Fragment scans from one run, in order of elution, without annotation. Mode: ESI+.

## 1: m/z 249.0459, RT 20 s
1. 129.003	597
2. 143.019	437
3. 147.014	999
4. 155.019	384
5. 159.014	261
6. 161.030	279
7. 171.014	169
8. 173.029	383
9. 189.024	481
10. 249.046	467

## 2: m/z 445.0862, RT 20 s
1. 98.975	257
2. 158.996	999
3. 170.996	582
4. 177.007	439
5. 189.007	650
6. 219.018	880
7. 231.018	179
8. 249.028	270
9. 265.024	318
10. 279.039	572

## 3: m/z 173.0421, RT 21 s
1. 84.960	999
2. 102.970	224
3. 115.007	223
4. 119.019	380
5. 131.019	549
6. 133.017	275
7. 145.017	325
8. 146.996	214
9. 155.019	550
10. 173.043	467

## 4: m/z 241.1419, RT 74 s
1. 99.044	103
2. 112.936	36
3. 181.085	101
4. 208.926	46
5. 223.094	71
6. 223.132	51
7. 241.141	999

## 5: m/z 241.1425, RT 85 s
1. 99.044	96
2. 137.060	67
3. 165.091	55
4. 181.086	86
5. 182.197	57
6. 195.099	55
7. 198.120	55
8. 223.094	111
9. 238.056	52
10. 241.141	999

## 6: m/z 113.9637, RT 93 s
1. 90.948	999
2. 108.958	236
3. 113.964	382

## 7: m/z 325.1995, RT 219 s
1. 95.085	163
2. 99.044	229
3. 107.085	164
4. 109.065	195
5. 123.080	210
6. 125.096	181
7. 127.112	251
8. 133.101	154
9. 307.189	155
10. 325.198	999

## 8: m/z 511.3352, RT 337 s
1. 81.070	68
2. 93.070	100
3. 95.085	119
4. 107.086	96
5. 109.101	80
6. 125.096	107
7. 163.111	70
8. 197.134	61
9. 243.900	60
10. 511.340	999

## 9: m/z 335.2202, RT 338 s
1. 81.070	123
2. 85.101	96
3. 89.060	84
4. 93.070	107
5. 95.085	134
6. 107.085	117
7. 109.101	87
8. 119.085	101
9. 133.101	92
10. 335.219	999

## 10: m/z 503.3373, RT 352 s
1. 91.054	72
2. 93.070	75
3. 107.085	106
4. 109.101	84
5. 125.096	67
6. 133.101	117
7. 147.117	67
8. 445.292	83
9. 485.324	101
10. 503.342	999

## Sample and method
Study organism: Homo sapiens
Instrument: Q Exactive
Study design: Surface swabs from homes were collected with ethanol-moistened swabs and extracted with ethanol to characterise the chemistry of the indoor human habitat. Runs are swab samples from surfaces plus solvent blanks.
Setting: house
Extract: ethanol
Material: surface swab
Study: Homechem LCMS data
MassIVE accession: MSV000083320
